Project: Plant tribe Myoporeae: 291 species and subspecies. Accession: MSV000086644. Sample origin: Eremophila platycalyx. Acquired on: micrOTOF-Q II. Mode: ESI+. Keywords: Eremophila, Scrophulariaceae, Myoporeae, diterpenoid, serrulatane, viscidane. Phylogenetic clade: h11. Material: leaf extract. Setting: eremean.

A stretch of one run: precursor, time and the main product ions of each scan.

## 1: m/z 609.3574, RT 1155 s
95.085 5
131.082 12
159.117 8
179.104 5
185.137 6
191.103 4
203.113 4
213.162 36
214.167 6
215.185 9
223.144 4
231.174 37
241.156 10
259.168 100
260.170 19
277.174 9
287.196 12
297.183 9
315.192 12
316.195 6
333.198 6
607.241 11

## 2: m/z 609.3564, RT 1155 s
131.083 4
157.097 6
159.117 10
179.105 5
185.130 6
203.101 9
213.164 32
214.164 5
215.179 6
231.173 28
232.182 6
241.157 7
259.168 100
260.172 14
269.190 4
277.183 12
278.185 4
287.200 11
297.187 8
315.200 12
333.195 8
607.246 14

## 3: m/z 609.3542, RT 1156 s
81.070 5
131.084 8
133.100 5
159.117 10
179.109 5
185.133 5
203.106 4
213.164 43
214.166 8
215.175 5
231.171 25
231.235 4
232.174 5
241.163 5
259.168 100
260.169 17
277.176 17
287.201 13
297.185 8
315.191 13
333.203 7
607.246 12

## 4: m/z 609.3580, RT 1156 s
81.069 6
85.065 4
95.086 5
131.086 4
149.059 4
157.097 5
159.115 9
179.109 5
213.163 36
214.171 5
215.177 7
231.174 27
232.180 4
241.154 6
259.168 100
260.172 18
277.175 14
287.200 9
297.180 9
315.196 10
333.207 5
607.258 13

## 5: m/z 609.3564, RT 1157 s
81.078 6
131.082 8
159.116 9
179.108 5
185.132 5
199.165 5
213.163 33
214.165 10
215.182 6
231.171 41
241.160 6
259.169 100
260.172 19
269.199 5
277.179 15
287.198 18
288.206 5
297.186 11
315.195 16
316.197 5
333.209 5
607.244 14

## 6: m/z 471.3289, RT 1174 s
95.084 41
107.085 21
119.086 27
121.100 26
163.148 26
175.146 50
177.165 21
187.147 36
189.162 48
193.158 21
201.161 84
215.177 37
219.175 48
227.178 22
247.171 41
261.182 32
389.316 26
407.326 100
408.333 34
435.319 34
453.337 88
454.348 35

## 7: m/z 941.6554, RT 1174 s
247.189 2
261.202 2
407.322 3
423.326 2
425.340 3
426.338 1
426.407 1
435.315 1
436.325 2
453.333 26
454.334 6
471.345 100
471.576 1
472.348 27
473.342 5

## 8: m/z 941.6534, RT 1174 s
407.327 2
408.336 1
425.339 3
435.317 1
441.356 1
453.335 24
454.335 9
471.345 100
471.550 1
472.352 32
473.348 5

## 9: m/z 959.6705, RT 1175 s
453.345 4
454.348 2
471.342 25
472.347 13
473.350 4
488.385 11
489.351 100
490.360 31
490.492 2
491.363 9
491.437 4
941.708 6
941.804 3
942.689 3
943.703 3

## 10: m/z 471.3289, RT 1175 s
95.084 39
107.086 22
163.147 33
173.129 29
175.148 51
177.164 28
187.148 52
189.162 62
191.185 25
193.159 36
201.164 89
203.179 38
215.177 52
217.159 24
219.175 56
261.184 30
407.332 100
408.335 29
425.336 22
435.322 34
453.333 91
454.337 34

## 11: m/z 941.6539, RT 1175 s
407.331 2
408.329 1
423.323 2
425.336 2
435.322 2
453.336 21
454.338 5
471.346 100
471.523 1
472.349 27
473.355 4

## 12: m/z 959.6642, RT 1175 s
425.340 2
453.313 6
454.343 2
471.347 36
472.341 11
472.398 7
473.352 2
488.372 9
489.353 100
490.360 28
491.369 5
503.193 2
504.251 2
941.707 5
942.660 3
942.856 3

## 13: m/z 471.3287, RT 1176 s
95.085 38
109.099 24
119.085 24
163.149 33
173.130 27
175.148 57
177.163 32
187.149 62
189.164 76
193.160 34
201.163 100
203.181 38
215.180 69
219.174 56
247.167 41
261.186 35
407.327 82
408.330 39
425.335 27
435.320 31
453.332 97
454.340 47

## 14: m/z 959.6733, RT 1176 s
443.376 2
444.341 2
453.336 6
471.345 36
472.348 20
473.359 6
488.366 10
489.355 100
490.358 33
491.354 6
493.318 2
736.881 2
941.672 6
942.560 2
942.669 7

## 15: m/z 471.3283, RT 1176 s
95.086 29
119.088 28
121.100 20
163.147 28
175.149 40
177.162 27
187.149 37
189.164 46
193.159 27
201.163 86
213.159 22
215.180 39
219.172 62
231.172 22
247.171 31
261.183 28
389.316 20
407.325 100
408.330 29
435.327 28
453.332 91
454.338 29

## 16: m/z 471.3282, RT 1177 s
95.085 32
109.100 21
161.132 22
163.150 30
173.133 21
175.147 44
177.167 19
187.149 47
189.163 47
191.179 17
193.155 23
201.165 75
215.180 32
219.174 47
235.168 19
247.168 30
261.188 30
407.330 100
408.331 25
435.321 26
453.336 77
454.339 32

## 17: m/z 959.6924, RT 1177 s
177.164 3
425.338 3
427.398 3
453.334 7
471.344 61
472.350 21
473.367 4
488.370 16
489.355 100
490.359 36
491.358 5
493.416 3
571.610 3
658.693 3
941.690 12
942.678 11
942.808 3
943.650 3

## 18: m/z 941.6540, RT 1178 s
407.331 2
408.334 1
423.318 1
425.346 3
453.335 23
454.339 4
471.345 100
471.556 1
472.348 30
473.353 4

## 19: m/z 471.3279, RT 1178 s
95.084 37
109.101 23
119.085 26
163.145 35
175.149 43
187.147 48
189.163 40
191.175 29
193.160 25
201.164 99
213.162 28
215.178 60
219.174 52
235.167 34
247.171 29
261.181 26
389.317 24
407.323 97
408.326 30
435.319 31
453.334 100
454.339 32

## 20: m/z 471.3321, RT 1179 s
95.084 52
119.085 25
163.149 58
175.149 39
177.166 26
187.148 68
189.162 61
191.177 24
193.158 37
201.162 91
213.162 26
215.178 41
219.175 61
227.183 24
247.169 24
261.184 35
407.331 100
408.336 35
425.347 28
435.320 29
453.330 91
454.326 36

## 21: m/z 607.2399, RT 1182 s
213.158 28
231.175 21
243.214 22
259.166 48
547.236 100
547.315 22
548.235 46
589.414 21

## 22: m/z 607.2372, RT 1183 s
175.064 5
213.163 7
241.149 6
259.164 8
547.231 24
548.223 5
607.245 100

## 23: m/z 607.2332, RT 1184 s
218.144 23
259.177 26
547.233 100
547.337 33
548.237 34

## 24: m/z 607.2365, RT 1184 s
177.051 25
259.169 80
277.242 27
315.210 31
547.226 100
548.244 53
548.340 28
549.231 33
579.244 32

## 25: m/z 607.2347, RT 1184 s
109.071 24
121.106 25
183.101 31
218.227 26
269.174 26
276.185 30
547.227 100
547.317 24
548.222 35

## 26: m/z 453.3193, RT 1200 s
107.084 21
109.099 29
119.085 17
121.101 30
149.133 17
163.149 20
173.131 17
175.148 22
187.147 33
189.164 50
201.162 91
202.165 19
203.174 21
205.159 28
219.174 100
220.176 19
233.189 19
235.168 37
247.170 28
407.328 59
435.325 33
453.323 19

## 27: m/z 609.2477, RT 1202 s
143.088 98
153.125 92
402.336 100
591.259 94
592.260 92
597.594 98

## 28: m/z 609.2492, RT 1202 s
81.073 38
135.127 38
459.263 39
531.249 52
550.260 55
591.256 100
592.238 45
607.240 35
607.307 77

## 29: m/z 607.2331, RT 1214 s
123.114 84
153.136 70
177.156 96
411.381 93
547.224 84
591.267 100

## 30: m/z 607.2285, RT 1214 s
547.229 100
548.171 52
548.221 74
591.248 67

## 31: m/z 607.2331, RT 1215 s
547.235 100
565.330 65
591.246 88

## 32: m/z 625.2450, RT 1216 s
227.121 34
493.233 41
522.253 58
538.252 53
565.235 100
566.225 49
579.320 36
581.263 34
607.263 39
608.254 68

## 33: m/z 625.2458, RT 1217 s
259.171 15
277.238 16
521.227 18
538.256 100
539.263 18
558.884 20
565.236 21
565.286 50
566.254 43
581.262 17
582.279 16
607.235 18
608.257 38

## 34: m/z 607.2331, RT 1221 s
289.149 75
547.222 100

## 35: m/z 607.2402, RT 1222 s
219.141 64
253.178 64
254.187 69
418.229 67
547.239 89
548.246 100
579.276 60

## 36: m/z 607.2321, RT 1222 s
259.208 43
536.547 43
547.234 100
549.260 54

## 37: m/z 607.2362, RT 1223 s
547.238 100
548.208 43
548.276 44
588.431 44

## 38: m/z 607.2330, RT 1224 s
547.229 100
548.221 44

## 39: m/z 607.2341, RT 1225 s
547.248 100
588.456 86

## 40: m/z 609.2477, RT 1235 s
531.233 18
559.217 22
577.266 13
591.265 100
592.275 26
607.242 16

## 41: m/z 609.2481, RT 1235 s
214.170 14
531.227 25
559.238 24
559.306 16
563.261 13
577.237 18
591.252 100
592.255 76
593.265 16
607.250 12

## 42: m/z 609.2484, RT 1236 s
213.159 5
248.185 5
259.163 5
487.197 5
515.249 5
531.234 13
532.259 5
559.238 7
560.210 11
577.317 5
591.254 100
591.581 6
592.259 40
592.348 8
593.264 7

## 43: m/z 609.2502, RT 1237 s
531.240 13
549.275 7
559.230 10
591.257 100
592.256 44
593.266 10

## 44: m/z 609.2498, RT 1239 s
531.240 11
550.260 6
559.234 11
591.255 100
592.261 37
593.258 7

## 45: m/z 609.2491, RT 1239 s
531.231 12
549.239 5
559.233 8
591.258 100
592.264 36
593.265 8

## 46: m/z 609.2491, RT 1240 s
531.238 12
559.234 8
591.259 100
592.260 36

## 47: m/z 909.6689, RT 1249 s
109.099 5
177.162 7
189.164 5
191.174 5
201.166 6
203.186 8
205.161 10
247.242 4
249.183 5
261.174 4
327.224 5
391.349 6
409.346 53
410.345 23
411.343 9
437.337 51
437.397 16
438.346 19
455.354 100
456.355 45
456.499 7

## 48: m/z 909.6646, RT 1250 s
177.161 8
187.151 3
201.157 3
203.176 10
205.155 17
215.211 3
221.192 3
241.215 3
249.190 3
391.330 4
409.339 65
410.351 21
411.364 6
412.374 3
437.338 38
438.345 17
438.487 3
439.339 4
455.348 100
456.351 37
457.360 7
909.669 3

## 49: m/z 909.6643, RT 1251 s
163.142 3
175.151 3
177.164 8
187.143 2
201.158 3
203.180 5
205.160 14
247.164 3
249.185 7
275.286 2
391.348 4
409.344 81
410.346 22
411.360 5
412.365 2
437.337 40
438.340 14
438.431 3
455.347 100
456.350 31
457.349 5
745.800 2

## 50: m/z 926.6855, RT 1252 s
205.147 4
320.112 3
409.344 20
410.353 6
437.332 21
438.339 9
455.352 100
456.353 35
457.354 4
472.380 59
473.371 21
473.418 18
474.388 5
522.226 3

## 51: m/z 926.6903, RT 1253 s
177.157 3
205.154 3
391.359 2
409.344 11
410.354 2
437.337 16
438.351 8
455.347 100
456.357 33
457.353 6
471.350 3
472.377 53
473.379 18
474.364 4
474.432 2
685.870 3
909.713 4

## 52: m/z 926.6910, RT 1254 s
177.166 3
205.178 3
249.188 3
409.353 15
410.347 4
437.345 17
438.349 9
455.351 100
456.353 40
457.361 4
472.375 61
473.377 15
474.396 4
542.138 3
909.686 3

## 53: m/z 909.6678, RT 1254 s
163.144 2
177.163 5
201.159 2
203.179 5
205.158 11
206.168 1
207.175 1
249.185 3
261.190 1
391.332 2
409.345 73
410.347 17
411.356 4
412.368 1
437.340 32
438.347 10
438.478 1
439.364 2
455.350 100
456.355 32
457.351 4
909.662 2

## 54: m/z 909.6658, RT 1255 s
109.098 2
163.150 1
175.147 1
177.163 4
203.176 4
205.161 10
206.166 2
249.181 4
329.246 1
391.333 3
392.332 1
409.345 71
410.348 18
411.357 5
437.338 36
438.342 10
439.343 1
455.350 100
455.514 1
456.353 35
457.355 6
909.674 2

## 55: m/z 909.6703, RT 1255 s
163.145 2
177.164 4
187.150 1
203.177 4
205.161 8
206.161 2
207.169 1
247.167 1
249.187 4
261.182 2
329.243 1
391.334 2
409.345 65
410.348 20
411.352 5
412.369 1
437.340 36
438.342 11
439.339 2
455.350 100
456.351 33
457.358 3

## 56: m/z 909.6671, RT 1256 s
109.102 2
163.149 2
177.162 4
178.166 1
187.152 1
189.165 1
203.176 4
205.158 9
206.164 2
249.186 3
391.340 2
392.347 1
409.346 68
410.346 21
411.356 4
437.339 34
438.342 10
439.339 2
455.350 100
456.353 34
457.353 5
909.666 2

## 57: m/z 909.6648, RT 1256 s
163.148 2
177.164 5
189.164 2
201.163 1
203.179 3
205.159 11
206.161 2
207.169 1
249.184 3
261.184 1
329.249 1
391.331 3
409.345 67
410.348 20
411.359 4
437.340 34
438.342 10
439.353 2
455.350 100
456.352 31
457.353 5
909.677 1

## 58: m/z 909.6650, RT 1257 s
109.102 1
163.148 2
177.163 6
187.147 1
189.167 1
203.179 5
205.157 11
206.160 1
245.189 1
249.185 4
261.180 1
329.254 1
391.330 3
409.344 77
410.347 20
411.354 5
437.337 34
438.343 13
439.342 2
455.351 100
456.353 30
457.356 5

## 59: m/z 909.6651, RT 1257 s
109.101 2
163.149 2
175.142 1
177.163 4
187.146 1
203.181 3
205.155 10
206.159 1
247.175 1
249.184 6
329.247 1
391.333 3
409.343 73
410.346 20
411.352 4
437.340 36
438.342 10
439.340 2
455.349 100
456.353 32
457.356 4

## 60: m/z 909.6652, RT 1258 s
109.103 1
177.165 4
189.165 1
191.179 1
201.162 1
203.176 3
204.180 1
205.158 8
206.162 2
249.183 3
261.180 3
391.333 3
409.345 70
410.347 20
411.350 7
437.337 38
438.342 11
439.345 1
455.349 100
456.351 32
457.354 5

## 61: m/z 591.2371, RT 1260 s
532.238 100

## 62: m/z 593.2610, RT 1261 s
301.212 13
466.268 13
533.236 21
570.587 16
591.261 100

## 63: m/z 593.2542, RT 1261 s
533.249 60
534.250 18
591.256 100
591.435 19
